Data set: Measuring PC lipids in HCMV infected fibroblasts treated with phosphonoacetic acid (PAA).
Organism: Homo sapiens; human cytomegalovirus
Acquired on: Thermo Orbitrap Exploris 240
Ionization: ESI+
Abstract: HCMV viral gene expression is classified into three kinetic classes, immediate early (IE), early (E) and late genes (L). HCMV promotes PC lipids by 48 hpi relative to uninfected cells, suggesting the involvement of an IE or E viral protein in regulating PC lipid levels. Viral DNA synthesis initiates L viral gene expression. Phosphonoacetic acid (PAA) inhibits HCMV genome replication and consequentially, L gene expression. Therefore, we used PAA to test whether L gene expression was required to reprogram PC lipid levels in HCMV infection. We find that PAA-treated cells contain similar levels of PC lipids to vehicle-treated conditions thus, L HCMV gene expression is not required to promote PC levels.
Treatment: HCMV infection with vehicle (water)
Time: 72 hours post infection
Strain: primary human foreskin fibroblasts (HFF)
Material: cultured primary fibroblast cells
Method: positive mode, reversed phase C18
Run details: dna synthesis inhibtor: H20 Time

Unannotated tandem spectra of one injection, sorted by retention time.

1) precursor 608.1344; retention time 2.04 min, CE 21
STRONG (above 40% of base peak): 73.8888,78.9298,82.9421,105.8867,217.2523,452.9822,485.0081,542.0283

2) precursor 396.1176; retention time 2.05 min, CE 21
STRONG (above 40% of base peak): 60.0304,68.9999,203.0670,280.8369,321.9970,338.8293,385.4151

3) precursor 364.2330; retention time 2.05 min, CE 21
STRONG (above 40% of base peak): 332.9579
MEDIUM (10-40%): 60.0808,80.9480,306.7647,346.9741,350.9684
WEAK (below 10%): 111.0637,318.9417,348.9974

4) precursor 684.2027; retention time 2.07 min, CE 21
STRONG (above 40% of base peak): 429.0887,684.2028
MEDIUM (10-40%): 73.0470,341.0186,355.0699,359.0291
WEAK (below 10%): 73.0808,109.9238,149.0451,202.9453,221.0846,239.0952,240.7836,281.0514,285.0101,299.0618,356.7845,410.1454,418.9945,470.8258,579.4226

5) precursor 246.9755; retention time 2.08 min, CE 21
STRONG (above 40% of base peak): 203.0854,233.0306
MEDIUM (10-40%): 63.0847,117.0493

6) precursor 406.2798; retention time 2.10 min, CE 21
STRONG (above 40% of base peak): 102.1276,203.0853,332.9583
MEDIUM (10-40%): 52.9587,73.9941,88.1259,202.9885,318.9429,346.9728,364.9848,389.2324

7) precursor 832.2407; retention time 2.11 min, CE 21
STRONG (above 40% of base peak): 355.0696,832.2399
MEDIUM (10-40%): 203.0860,221.0845,299.0621
WEAK (below 10%): 131.9096,138.9511,149.0448,225.0426,239.0950,281.0514,359.0295,374.6834,415.0371,554.5247

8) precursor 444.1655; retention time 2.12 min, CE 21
STRONG (above 40% of base peak): 59.0492,102.1278,141.1384,181.8535,220.1308,230.1471,315.7625,436.6855

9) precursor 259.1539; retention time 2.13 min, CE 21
STRONG (above 40% of base peak): 245.0507
MEDIUM (10-40%): 80.9479,82.9450,129.0181,185.0811,203.0856,215.0401,217.0199,227.0402,259.1519
WEAK (below 10%): 54.0160,57.9541,66.0123,98.0077,117.0413,140.9034,197.0291,213.0246,215.1275

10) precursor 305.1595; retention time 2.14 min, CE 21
STRONG (above 40% of base peak): 291.0018
MEDIUM (10-40%): 260.9912,275.0065
WEAK (below 10%): 91.0539,129.0182,145.0437,165.1881,185.0805,212.2363,242.9804,272.9912,276.9865,279.0023,287.0085,287.2008,292.0021,293.1776,305.1555

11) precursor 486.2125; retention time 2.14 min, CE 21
STRONG (above 40% of base peak): 203.0853,453.9831
MEDIUM (10-40%): 59.0494,88.0631,178.1500,310.7586,367.8986,375.8210,407.9418,411.3434,423.0664,425.9516,426.6691,471.9925

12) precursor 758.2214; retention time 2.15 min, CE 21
STRONG (above 40% of base peak): 758.2213
MEDIUM (10-40%): 281.0508,299.0619,355.0696,359.0273,415.0371,429.0894,503.1084
WEAK (below 10%): 101.0240,149.0449,164.9869,165.8454,167.0554,221.0845,225.0431,239.0947,256.8207,275.0751,285.0096,295.1024,341.0181,344.9781,427.5139,680.8366

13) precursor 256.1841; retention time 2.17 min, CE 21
STRONG (above 40% of base peak): 256.1842
MEDIUM (10-40%): 194.0094
WEAK (below 10%): 80.9478,82.9450,88.0758,198.8626

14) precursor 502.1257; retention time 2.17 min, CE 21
STRONG (above 40% of base peak): 59.0492,88.1121,117.0912,484.3568
MEDIUM (10-40%): 73.0080,90.9686,171.0329,234.1815,292.2218,442.7164

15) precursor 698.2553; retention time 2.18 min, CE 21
STRONG (above 40% of base peak): 203.0851,698.2518
MEDIUM (10-40%): 100.9750,156.8564,221.0848,225.0419,239.0951,270.9308,295.1034,369.1216,471.7354

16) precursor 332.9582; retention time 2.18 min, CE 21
STRONG (above 40% of base peak): 203.0856,275.0069,276.9862,291.0017,305.0172,332.9579
MEDIUM (10-40%): 303.0384
WEAK (below 10%): 57.0876,68.0575,86.0611,192.0813,256.9969,272.9913,309.0125,318.9421,323.0275

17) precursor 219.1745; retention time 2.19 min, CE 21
STRONG (above 40% of base peak): 219.1745
WEAK (below 10%): 64.9159,67.0803,90.0678,201.1631,205.0011

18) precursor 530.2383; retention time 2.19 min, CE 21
STRONG (above 40% of base peak): 102.1278,127.0868,216.0268,387.4518,405.8453,480.0455,498.9320
MEDIUM (10-40%): 60.0809,60.8998,256.3243,384.0482,393.6637

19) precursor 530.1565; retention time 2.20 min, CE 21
STRONG (above 40% of base peak): 60.0808,80.9481,89.0374,102.1278,106.0735,202.1457,354.6658

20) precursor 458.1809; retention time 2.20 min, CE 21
STRONG (above 40% of base peak): 53.0464,53.5854,54.1980,55.3566,76.4416,179.5266,266.7269,311.4010,411.9391

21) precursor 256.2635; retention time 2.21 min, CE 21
STRONG (above 40% of base peak): 256.2633
WEAK (below 10%): 80.9478,82.9449,121.9984,194.0091,198.8619

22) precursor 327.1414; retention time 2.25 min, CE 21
STRONG (above 40% of base peak): 327.1413
WEAK (below 10%): 54.0164,76.0297,80.9479,98.9841,203.0849

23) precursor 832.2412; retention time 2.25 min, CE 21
STRONG (above 40% of base peak): 355.0700,832.2411
MEDIUM (10-40%): 221.0849,239.0949,281.0516,299.0616,359.0275,415.0374
WEAK (below 10%): 104.0952,112.8672,149.0449,255.7104,285.6879,321.3069,341.0193,390.4295,429.0894,639.4089

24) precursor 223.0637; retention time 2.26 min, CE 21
STRONG (above 40% of base peak): 223.0636
MEDIUM (10-40%): 99.0441,164.9206
WEAK (below 10%): 53.9362,87.0983,149.0234,205.1590,207.0329

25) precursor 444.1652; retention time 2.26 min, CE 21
STRONG (above 40% of base peak): 71.0092,80.9479,137.1041,291.8318,316.2145

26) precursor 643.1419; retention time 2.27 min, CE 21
STRONG (above 40% of base peak): 643.1418
MEDIUM (10-40%): 203.0852
WEAK (below 10%): 178.1944,211.8747,319.7684,351.3190,424.0474,429.7218,592.0244,593.5662

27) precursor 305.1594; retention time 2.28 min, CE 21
STRONG (above 40% of base peak): 260.9913,291.0018
MEDIUM (10-40%): 275.0072
WEAK (below 10%): 52.9807,154.1729,159.8554,212.2379,276.9862,292.0024,305.1565

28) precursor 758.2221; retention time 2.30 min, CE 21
STRONG (above 40% of base peak): 758.2217
MEDIUM (10-40%): 281.0509,299.0618,355.0692,359.0287,415.0365,429.0891,503.1082
WEAK (below 10%): 126.9100,149.0450,167.0554,221.0847,225.0427,239.0952,281.0351,326.9688,331.7322,341.0189,344.9753,439.3237,583.8158,733.5026

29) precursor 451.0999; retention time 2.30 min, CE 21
STRONG (above 40% of base peak): 451.1002
MEDIUM (10-40%): 60.0808
WEAK (below 10%): 145.0034,151.8120,203.9939

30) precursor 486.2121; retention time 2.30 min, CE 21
STRONG (above 40% of base peak): 63.9009,82.0490,245.1069,263.2101,272.7289,336.8156,363.7886,408.7876,431.3363

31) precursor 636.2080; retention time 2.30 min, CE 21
STRONG (above 40% of base peak): 636.2064
MEDIUM (10-40%): 81.9386,241.1812,303.1757,328.9592

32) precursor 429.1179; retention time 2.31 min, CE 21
STRONG (above 40% of base peak): 429.1177
MEDIUM (10-40%): 385.0916
WEAK (below 10%): 80.9480,98.9840,193.0499,203.0854,229.0194,341.0164,341.0664,359.0281,359.0748,403.1016

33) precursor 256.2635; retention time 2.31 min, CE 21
STRONG (above 40% of base peak): 80.9479,203.0852
MEDIUM (10-40%): 54.9919,82.9448,203.8382,243.0168

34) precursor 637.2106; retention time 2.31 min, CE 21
STRONG (above 40% of base peak): 621.1606
MEDIUM (10-40%): 80.9480,81.0154,102.0362,184.1046,276.1951,468.3400,550.5640,637.2131

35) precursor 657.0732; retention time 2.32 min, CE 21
STRONG (above 40% of base peak): 80.9478,657.0737
MEDIUM (10-40%): 203.0857,599.1169
WEAK (below 10%): 234.0633

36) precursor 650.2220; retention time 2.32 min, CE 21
STRONG (above 40% of base peak): 74.0964
MEDIUM (10-40%): 92.0215,102.1082,184.1647,202.1975,278.0393,290.2129,312.7618,337.6716,639.7335

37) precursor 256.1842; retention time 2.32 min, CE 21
STRONG (above 40% of base peak): 256.1843
MEDIUM (10-40%): 194.0094
WEAK (below 10%): 80.9479,82.9450

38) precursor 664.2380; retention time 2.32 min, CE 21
STRONG (above 40% of base peak): 88.1120
MEDIUM (10-40%): 119.9590,189.8744,194.9154,254.7418,262.0204,289.2188,470.0558,483.4757,626.0111,643.4606

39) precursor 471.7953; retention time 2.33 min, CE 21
STRONG (above 40% of base peak): 74.0909,330.7891,339.1324,370.8183,403.1020,459.2503

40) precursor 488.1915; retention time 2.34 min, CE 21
STRONG (above 40% of base peak): 60.0810,112.0155,158.9694,198.2550,223.1071,386.3211,445.2034
